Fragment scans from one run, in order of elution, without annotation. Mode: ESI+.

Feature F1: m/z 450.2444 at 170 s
{"MZ": [89.053,133.088,144.065,156.135,166.089,177.105,181.050,188.103,232.128,249.105,254.153,265.136,276.153,416.169,425.223,435.206,439.250,447.233,447.739,448.206,448.241,450.245], "y": [2,2,2,1,3,2,1,2,2,2,2,2,2,2,1,1,1,2,5,2,3,100]}

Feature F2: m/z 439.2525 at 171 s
{"MZ": [89.055,119.082,133.082,144.073,166.089,177.110,181.123,188.102,221.133,223.134,232.126,241.074,254.140,265.135,276.147,323.148,363.105,405.150,419.235,423.260,437.178,437.253], "y": [58,8,36,23,35,19,8,20,15,8,15,8,26,9,9,11,8,9,9,8,16,100]}

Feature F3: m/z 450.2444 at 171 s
{"MZ": [80.047,87.039,89.054,95.076,102.063,113.058,133.082,155.095,164.023,177.111,199.117,209.044,265.143,275.118,279.117,327.119,348.117,390.394,427.017,447.235,447.735,450.245], "y": [3,5,10,3,6,3,20,6,3,14,3,4,4,4,3,3,4,3,3,5,11,100]}

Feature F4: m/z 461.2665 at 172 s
{"MZ": [87.039,89.054,90.058,133.082,135.098,144.073,145.077,166.087,175.096,177.109,182.052,188.103,209.085,210.117,221.136,243.150,254.143,265.145,283.133,348.169,441.142,459.181], "y": [16,100,12,76,13,69,14,87,17,43,13,55,14,41,16,18,24,21,12,18,17,14]}

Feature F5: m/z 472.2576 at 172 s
{"MZ": [87.039,89.055,109.061,133.080,166.086,177.110,188.106,210.118,229.145,232.130,233.075,261.112,265.143,277.099,283.153,285.145,297.146,455.139,469.244,469.749,470.263,472.257], "y": [1,2,2,2,2,3,2,2,2,3,2,1,7,2,4,1,3,2,4,5,2,100]}

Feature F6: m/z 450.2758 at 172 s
{"MZ": [80.048,87.039,89.056,124.078,133.083,146.091,155.094,164.095,177.111,178.118,183.070,199.129,207.101,221.138,228.109,247.096,265.142,340.171,355.190,371.160,395.202,405.237], "y": [19,21,45,25,100,8,33,12,41,9,10,16,9,21,9,8,9,13,8,9,10,9]}

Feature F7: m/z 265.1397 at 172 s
{"MZ": [100.080,109.098,146.067,147.120,174.991,176.088,178.092,186.071,192.072,202.106,207.105,209.121,233.123,234.038,241.087,243.142,248.963,249.110,249.150,254.013,263.125,265.140], "y": [1,1,1,1,1,1,1,1,1,1,1,2,1,1,1,1,1,2,1,1,1,100]}

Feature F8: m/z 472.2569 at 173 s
{"MZ": [89.056,90.057,124.077,133.082,155.098,163.077,168.105,177.111,199.125,199.984,221.137,225.084,263.127,265.143,287.173,335.172,453.224,469.250,469.742,470.242,470.279,472.256], "y": [38,6,6,65,32,8,7,50,15,5,10,6,6,8,6,6,6,20,8,6,11,100]}

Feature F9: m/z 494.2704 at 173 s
{"MZ": [87.037,89.054,99.073,133.082,144.069,151.036,177.114,188.100,210.112,221.144,254.143,283.148,291.118,337.105,475.268,483.281,491.262,491.766,491.807,492.234,492.264,494.271], "y": [1,2,1,2,1,4,3,2,3,2,1,4,2,2,1,5,10,4,1,2,4,100]}

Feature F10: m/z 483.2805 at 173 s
{"MZ": [87.040,89.053,131.066,133.084,144.074,151.081,165.094,166.087,177.108,188.099,199.122,210.111,211.064,221.123,232.129,254.139,283.151,385.202,427.214,479.252,480.261,481.265], "y": [15,44,14,55,33,13,17,100,24,28,17,13,11,11,15,12,14,12,12,14,20,58]}

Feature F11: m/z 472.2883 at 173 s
{"MZ": [89.053,102.060,124.079,133.084,134.086,143.090,146.090,155.095,177.108,199.123,216.121,221.137,233.069,259.089,261.073,261.107,283.173,345.679,369.128,400.111,469.280,470.281], "y": [34,11,18,100,12,9,29,16,48,14,12,32,18,12,11,12,10,9,11,9,53,22]}

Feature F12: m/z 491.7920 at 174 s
{"MZ": [89.055,133.082,149.055,181.047,207.136,216.120,225.145,233.081,283.149,290.064,291.113,295.160,306.140,319.094,358.923,392.114,419.237,432.155,469.742,483.276,489.238,490.248], "y": [92,49,36,21,25,21,29,31,100,24,26,21,31,25,21,22,22,22,23,54,70,53]}

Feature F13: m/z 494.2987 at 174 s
{"MZ": [80.049,87.039,89.054,102.063,113.054,124.078,131.067,133.083,146.090,151.035,155.095,177.110,178.112,199.122,219.132,221.137,233.076,243.151,267.151,283.154,491.262,491.763], "y": [12,8,59,17,9,12,8,100,10,10,29,70,9,9,7,28,11,7,7,9,15,10]}

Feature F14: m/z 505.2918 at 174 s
{"MZ": [89.055,111.068,131.043,133.082,144.075,155.096,163.070,166.086,175.099,177.108,181.042,188.102,210.116,221.134,232.127,233.078,254.142,280.118,293.140,311.141,337.112,502.266], "y": [100,11,16,85,64,11,11,84,14,67,10,42,15,18,45,18,31,10,14,11,14,27]}

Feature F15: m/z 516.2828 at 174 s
{"MZ": [133.083,144.075,165.075,166.088,210.105,233.076,267.045,276.154,305.136,307.147,308.161,309.130,309.167,320.202,326.134,461.293,498.230,505.295,513.277,513.775,514.282,516.284], "y": [3,1,2,3,2,6,1,1,2,4,1,2,3,2,1,1,1,2,7,4,5,100]}

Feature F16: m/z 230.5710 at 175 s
{"MZ": [100.985,105.029,106.031,119.000,145.016,147.980,149.058,150.060,160.988,163.025,179.000,180.001,181.036,184.008,197.011,198.011,199.011,207.053,208.053,215.021,216.023,225.061], "y": [2,100,10,2,7,2,23,11,15,21,27,3,11,3,32,2,2,27,3,35,3,6]}

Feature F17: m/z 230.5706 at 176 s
{"MZ": [105.029,106.032,118.998,144.986,145.015,149.056,150.060,160.989,163.026,179.000,181.035,182.037,184.002,197.011,198.008,207.052,209.052,212.096,215.021,216.025,225.064,225.097], "y": [100,8,2,1,2,17,6,7,17,23,8,2,3,26,3,11,1,1,35,3,14,1]}

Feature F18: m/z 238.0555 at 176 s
{"MZ": [81.026,105.029,106.032,107.037,126.985,149.057,150.062,152.040,163.075,179.103,180.100,180.973,182.970,183.976,194.972,197.009,200.982,211.096,212.983,218.094,220.991,229.096], "y": [10,100,21,14,6,90,15,7,9,13,6,9,6,9,14,6,12,15,15,7,12,6]}

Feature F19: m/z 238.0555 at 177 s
{"MZ": [89.054,105.030,121.099,135.074,137.089,149.059,149.128,150.062,153.126,163.069,163.108,179.100,182.968,186.134,186.920,192.060,195.090,197.011,200.985,211.108,219.136,220.989], "y": [7,100,12,7,7,54,8,9,9,9,9,20,12,8,8,7,12,7,11,8,13,10]}

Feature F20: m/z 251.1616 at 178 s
{"MZ": [81.067,85.012,127.103,134.023,137.054,157.007,158.059,160.070,164.075,173.062,178.998,186.134,197.005,204.074,207.012,207.087,215.140,229.027,229.080,233.189,241.105,251.162], "y": [5,5,5,3,4,3,7,4,3,3,4,3,3,4,4,3,3,3,5,5,5,100]}

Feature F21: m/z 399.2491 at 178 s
{"MZ": [111.080,125.053,127.108,137.055,150.126,178.121,181.045,206.119,209.159,222.145,234.175,245.046,249.162,250.142,267.009,294.173,296.184,297.189,298.189,397.179,397.234,399.249], "y": [2,1,1,2,1,3,2,3,2,2,1,3,1,3,2,5,100,13,3,2,7,52]}

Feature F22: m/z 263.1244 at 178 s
{"MZ": [113.015,123.042,146.098,149.059,155.042,162.966,178.113,181.091,184.093,188.084,197.004,198.948,205.040,211.079,216.067,223.119,230.988,245.049,247.135,256.998,261.118,263.126], "y": [4,4,5,9,5,4,6,5,6,5,7,4,6,5,5,9,5,4,9,4,6,100]}

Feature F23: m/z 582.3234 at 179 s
{"MZ": [89.057,122.062,133.082,155.100,166.087,177.107,239.147,267.158,269.037,284.148,285.067,337.103,338.111,353.206,374.112,421.133,425.191,435.125,571.316,579.317,580.323,582.322], "y": [7,4,10,3,4,10,3,4,3,3,3,3,3,4,3,3,3,3,3,12,7,100]}

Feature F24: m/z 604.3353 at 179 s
{"MZ": [89.059,133.086,166.089,232.126,254.143,273.163,283.084,291.153,305.130,321.199,337.104,343.109,349.195,365.133,371.099,451.155,593.343,593.847,601.327,601.860,602.360,604.336], "y": [4,4,6,6,4,3,3,3,3,2,9,3,3,5,4,2,7,3,10,8,6,100]}

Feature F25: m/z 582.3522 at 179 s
{"MZ": [89.056,102.063,124.081,133.082,133.104,155.097,177.110,181.050,199.123,219.117,221.137,232.130,267.168,283.169,323.151,337.106,341.164,355.115,397.247,579.314,580.324,580.361], "y": [74,19,18,71,16,21,97,21,100,16,40,23,17,14,45,100,15,18,16,59,32,24]}

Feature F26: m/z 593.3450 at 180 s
{"MZ": [89.055,133.082,144.072,166.086,177.109,210.114,221.138,265.157,277.105,281.171,323.148,335.184,337.107,338.107,349.195,351.144,351.173,365.135,381.189,464.260,590.312,591.311], "y": [71,75,68,89,100,67,50,39,86,33,57,93,79,50,37,37,59,58,41,40,71,55]}

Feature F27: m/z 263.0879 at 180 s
{"MZ": [109.093,123.036,143.023,149.092,151.030,172.111,172.971,176.103,178.061,181.122,194.112,208.072,218.152,223.078,231.062,232.062,234.081,239.006,244.078,247.172,261.131,263.088], "y": [4,4,4,2,4,3,3,2,6,3,4,4,3,3,28,4,3,4,3,3,6,100]}

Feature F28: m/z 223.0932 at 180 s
{"MZ": [121.059,136.072,137.056,137.101,148.108,149.095,150.090,165.128,172.945,176.105,179.080,182.949,187.117,187.145,195.074,196.078,203.075,204.100,204.133,207.132,213.091,223.092], "y": [6,4,4,7,5,6,6,5,4,7,5,4,6,6,8,9,4,4,6,6,6,100]}

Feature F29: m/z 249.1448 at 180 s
{"MZ": [123.078,131.001,151.110,156.087,159.080,165.082,170.057,187.116,189.044,190.093,193.044,200.074,205.118,207.080,215.023,222.158,226.996,242.120,249.145], "y": [5,3,5,3,5,5,5,4,3,3,5,4,4,5,4,4,4,4,100]}

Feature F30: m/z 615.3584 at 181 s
{"MZ": [89.056,133.080,177.109,181.046,209.078,210.117,221.138,233.076,240.158,254.137,276.158,277.105,295.103,305.142,335.179,387.151,557.335,558.025,611.825,612.334,613.353,615.353], "y": [59,58,70,43,38,37,56,30,34,38,31,53,43,63,46,64,30,30,40,34,100,34]}

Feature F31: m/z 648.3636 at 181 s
{"MZ": [89.054,133.081,188.100,273.118,277.110,305.141,335.186,337.103,337.193,338.113,365.129,365.189,377.144,384.242,393.224,443.191,456.683,496.278,559.608,645.355,645.879,648.362], "y": [4,4,4,3,3,4,5,49,4,10,5,3,3,3,3,4,3,3,3,7,5,100]}

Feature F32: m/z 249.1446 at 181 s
{"MZ": [99.079,123.111,151.025,151.068,151.110,162.971,170.108,176.099,177.045,183.045,186.085,193.078,200.075,210.037,214.036,221.094,226.961,247.113,249.143], "y": [6,4,6,5,5,4,5,4,4,4,5,5,5,5,5,6,4,5,100]}

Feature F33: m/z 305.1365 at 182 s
{"MZ": [85.060,97.060,109.093,121.006,127.108,138.057,151.067,163.114,177.086,178.949,187.106,196.948,204.055,218.949,255.207,259.195,263.174,277.094,298.155,303.172,303.196,305.135], "y": [5,5,5,4,4,5,6,5,4,7,8,5,5,5,5,9,4,5,5,6,5,100]}

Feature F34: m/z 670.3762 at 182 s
{"MZ": [89.055,141.088,145.092,162.091,181.050,337.113,351.176,351.201,353.189,354.232,366.139,379.219,413.166,473.193,546.204,605.962,659.860,667.282,667.368,667.884,668.388,670.372], "y": [4,4,4,4,4,4,4,4,5,4,4,4,4,5,4,5,6,4,6,23,9,100]}

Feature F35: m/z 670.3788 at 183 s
{"MZ": [89.057,124.076,133.084,177.110,212.134,221.118,243.150,305.199,337.103,353.188,366.138,385.229,460.255,477.811,503.272,527.213,576.035,664.579,667.324,667.379,668.378,670.376], "y": [15,12,22,45,11,19,15,10,13,9,12,15,13,15,11,10,11,11,11,17,17,100]}

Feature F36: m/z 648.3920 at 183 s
{"MZ": [89.053,129.073,133.083,144.078,165.089,199.124,205.090,240.104,249.141,295.149,333.160,335.189,337.103,338.111,351.190,352.221,387.241,486.272,493.285,510.288,634.173,645.317], "y": [10,4,13,5,6,5,5,7,6,6,6,12,100,22,5,5,5,5,7,5,5,5]}

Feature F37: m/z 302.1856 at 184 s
{"MZ": [83.055,95.085,151.073,174.085,176.116,183.092,188.118,189.133,202.128,247.169,247.961,248.091,258.196,259.197,261.148,263.036,265.022,267.186,281.920,283.026,285.107,302.186], "y": [3,3,4,4,6,4,18,3,5,3,3,4,100,31,6,3,4,5,4,3,4,57]}

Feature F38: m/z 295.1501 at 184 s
{"MZ": [83.079,125.095,137.094,139.074,149.057,163.076,180.154,187.112,191.139,198.071,209.121,214.073,215.025,225.082,231.139,250.073,260.121,262.076,275.194,277.188,293.171,295.149], "y": [7,8,10,7,8,7,10,7,9,7,11,8,12,8,7,7,8,7,11,11,33,100]}

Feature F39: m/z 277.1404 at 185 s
{"MZ": [96.085,112.022,123.076,128.111,138.103,160.057,163.074,175.022,196.957,201.087,203.944,214.222,229.941,232.097,235.985,254.948,259.170,259.927,261.181,265.100,275.160,277.138], "y": [5,4,4,7,4,4,4,5,5,4,4,7,4,10,4,4,7,5,5,8,5,100]}

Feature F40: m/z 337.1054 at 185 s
{"MZ": [85.060,139.073,153.087,175.074,178.049,179.070,216.121,221.076,237.110,247.105,248.999,249.143,281.112,287.072,294.207,299.207,303.197,314.134,321.204,328.121,335.184,337.104], "y": [1,1,1,1,1,1,1,1,1,1,1,1,1,1,1,1,1,1,1,1,11,100]}

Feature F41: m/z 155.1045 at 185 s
{"MZ": [83.045,85.023,93.062,95.080,96.084,97.061,99.076,109.069,109.097,111.077,113.055,119.035,119.081,127.110,131.051,131.971,133.052,136.066,137.090,142.076,145.045,155.105], "y": [6,10,6,33,2,3,8,2,24,4,9,2,16,3,3,2,4,3,11,2,3,100]}

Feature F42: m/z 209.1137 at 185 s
{"MZ": [95.077,99.040,99.076,105.028,109.095,123.076,125.990,133.097,134.086,135.080,135.102,137.054,149.057,149.133,153.088,155.102,167.115,184.959,185.099,187.020,191.144,209.111], "y": [6,9,11,24,7,11,8,40,7,11,6,6,100,11,15,6,7,7,7,6,9,63]}

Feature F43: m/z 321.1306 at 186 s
{"MZ": [121.095,123.037,123.077,136.073,157.045,160.052,195.049,207.114,220.109,224.121,226.046,229.081,236.101,247.084,253.022,260.090,264.116,277.209,287.102,319.128,319.151,321.132], "y": [5,11,4,5,4,5,6,7,5,6,5,5,4,9,5,4,4,5,5,12,15,100]}

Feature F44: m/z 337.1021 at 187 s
{"MZ": [89.053,97.061,151.075,179.147,203.033,203.071,207.964,232.079,233.099,239.119,249.124,249.158,250.105,274.141,298.100,300.070,319.194,335.144,335.184,335.226,335.362,337.105], "y": [1,1,1,1,1,1,1,1,1,1,1,1,1,1,1,1,2,4,16,2,1,100]}

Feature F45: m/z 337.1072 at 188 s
{"MZ": [110.068,111.069,113.055,119.087,123.034,137.094,149.057,163.068,172.063,193.041,208.107,216.129,220.062,223.098,226.103,249.081,258.151,261.104,335.100,335.179,335.221,337.104], "y": [1,1,1,2,1,1,1,1,2,1,1,1,1,1,1,1,1,1,1,19,3,100]}

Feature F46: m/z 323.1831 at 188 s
{"MZ": [81.065,124.044,125.092,191.139,193.130,207.145,226.129,233.145,243.055,247.059,249.145,250.147,259.087,261.141,287.170,296.131,301.090,303.200,305.177,307.090,321.165,323.183], "y": [6,5,8,6,7,7,6,5,5,6,28,13,5,9,7,6,6,6,12,6,30,100]}

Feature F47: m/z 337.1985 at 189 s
{"MZ": [97.063,99.040,121.099,123.040,131.081,139.034,141.085,149.056,163.141,203.139,234.129,249.087,250.006,275.131,302.176,302.235,303.207,321.207,327.701,335.145,335.183,337.199], "y": [2,2,2,2,2,1,2,3,2,2,2,2,2,1,2,2,2,2,2,4,28,100]}

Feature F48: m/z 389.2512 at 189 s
{"MZ": [139.128,150.125,154.097,165.127,168.116,177.093,191.106,224.069,242.114,253.149,255.179,276.112,277.136,278.145,297.225,328.079,335.195,338.104,371.077,372.095,387.219,389.251], "y": [3,3,3,4,3,4,3,3,3,3,3,3,3,3,3,3,4,3,3,3,5,100]}

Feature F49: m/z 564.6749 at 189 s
{"MZ": [87.039,89.055,133.082,134.085,155.098,166.090,177.119,205.090,209.098,249.145,309.167,335.184,337.058,337.105,337.196,338.106,339.108,353.157,365.129,407.204,561.261,561.954], "y": [8,12,12,8,14,14,14,8,11,28,8,17,10,100,14,25,9,12,14,8,9,11]}

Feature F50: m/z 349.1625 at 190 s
{"MZ": [95.007,105.029,149.055,183.093,193.070,207.095,209.070,249.101,264.129,265.094,267.163,268.096,273.039,290.110,296.123,302.685,305.168,307.982,318.130,347.104,347.183,349.163], "y": [1,2,3,3,2,3,2,2,2,2,1,2,2,2,2,2,3,3,2,2,7,100]}

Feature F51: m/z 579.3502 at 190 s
{"MZ": [89.054,124.076,133.080,137.098,177.110,184.069,193.109,267.154,319.192,337.108,337.197,338.108,365.134,366.145,367.212,417.071,466.171,467.571,473.211,577.281,577.329,579.347], "y": [9,9,11,9,17,13,10,27,11,11,14,10,15,23,12,11,9,10,9,25,67,100]}

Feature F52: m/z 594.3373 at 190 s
{"MZ": [89.058,133.086,155.098,166.090,177.110,232.126,267.155,267.183,337.106,353.194,355.120,365.134,381.100,381.224,385.125,438.263,465.289,577.003,577.284,591.293,591.344,592.304], "y": [48,60,51,39,51,67,52,45,100,67,38,55,38,61,49,40,43,42,38,37,37,40]}

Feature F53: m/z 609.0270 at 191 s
{"MZ": [89.060,177.109,267.162,295.186,303.109,321.186,323.115,337.106,365.137,370.192,376.224,395.176,397.213,469.214,494.286,606.301,606.338,606.674,607.266,607.311,607.344,607.393], "y": [52,45,39,48,37,42,34,100,92,38,35,35,42,39,37,37,39,37,41,81,92,35]}

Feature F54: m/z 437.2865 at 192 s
{"MZ": [124.986,135.079,147.109,182.050,209.115,249.137,251.087,254.943,262.143,264.096,309.179,319.144,322.653,334.097,344.125,354.109,361.132,413.701,417.219,417.262,435.198,435.237], "y": [3,4,3,4,3,4,5,3,4,4,6,4,4,4,3,3,4,4,5,4,13,100]}

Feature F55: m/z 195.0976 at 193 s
{"MZ": [81.065,89.055,109.092,111.076,116.966,135.040,135.077,146.057,149.128,150.081,152.058,154.055,154.969,170.971,175.118,176.147,180.922,182.057,186.088,190.983,191.017,195.097], "y": [5,7,4,5,6,4,3,7,6,7,5,4,5,6,5,4,5,5,5,4,4,100]}

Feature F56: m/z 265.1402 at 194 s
{"MZ": [105.029,125.093,134.975,139.018,147.080,149.129,163.073,171.112,205.018,205.088,207.134,209.071,214.097,215.983,219.140,222.161,234.109,241.972,249.159,255.165,263.131,265.140], "y": [5,7,10,5,5,9,6,6,5,6,5,6,7,6,5,5,7,6,7,5,9,100]}

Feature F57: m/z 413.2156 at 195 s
{"MZ": [125.058,127.109,203.051,205.113,209.117,221.149,226.118,233.063,234.117,260.129,317.195,359.219,362.200,362.232,363.224,367.181,370.337,375.226,396.247,411.214,411.265,413.218], "y": [8,7,12,8,7,9,9,8,8,8,8,7,10,14,10,8,8,8,7,39,19,100]}

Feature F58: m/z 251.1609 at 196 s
{"MZ": [109.024,111.026,133.097,134.995,145.014,149.135,153.046,164.055,165.083,178.129,182.969,189.163,190.083,191.103,204.106,206.119,221.087,228.889,233.064,240.152,241.034,251.162], "y": [5,6,7,6,5,6,6,5,6,5,7,5,7,5,6,5,6,5,6,7,5,100]}

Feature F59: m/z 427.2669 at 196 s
{"MZ": [85.063,145.053,149.128,165.086,184.100,225.099,279.053,291.167,311.152,316.100,322.209,324.221,343.141,347.653,361.663,367.356,378.707,394.711,405.062,425.214,425.252,427.269], "y": [11,10,9,10,11,15,10,10,11,10,15,19,10,10,10,14,11,10,11,33,23,100]}

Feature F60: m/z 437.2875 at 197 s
{"MZ": [91.038,158.092,163.073,181.082,184.073,197.123,209.118,223.097,233.072,242.117,257.169,278.102,331.162,335.185,336.156,347.223,362.160,378.997,418.234,435.235,435.269,437.288], "y": [4,4,4,4,5,5,6,6,5,4,5,4,5,4,4,4,5,4,6,95,35,100]}

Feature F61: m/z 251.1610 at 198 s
{"MZ": [121.105,127.107,135.114,145.012,155.003,163.043,163.110,165.128,175.111,178.997,195.028,212.075,220.101,229.061,229.105,233.126,233.152,234.150,235.176,241.111,249.105,251.161], "y": [3,2,3,3,2,4,3,3,3,3,4,3,2,3,4,3,4,3,2,2,4,100]}

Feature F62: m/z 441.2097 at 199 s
{"MZ": [131.082,163.073,182.097,206.102,231.122,233.071,234.120,239.091,253.020,255.118,261.117,267.117,307.147,337.156,340.200,367.022,390.224,403.188,407.263,439.194,439.239,441.215], "y": [6,7,6,6,7,10,6,11,12,7,7,6,7,7,7,6,6,6,6,8,18,100]}

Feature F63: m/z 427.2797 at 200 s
{"MZ": [123.078,125.058,165.086,175.121,178.084,178.128,183.084,217.149,227.121,257.138,285.118,304.140,324.216,325.224,326.222,374.747,376.737,381.216,408.121,425.180,425.237,427.279], "y": [6,4,4,4,5,5,4,4,6,5,5,4,100,10,6,5,4,6,4,4,11,51]}

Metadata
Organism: Homo sapiens
Instrument: maXis
Material: skin
Clinical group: healthy
Data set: DrugMetabolism
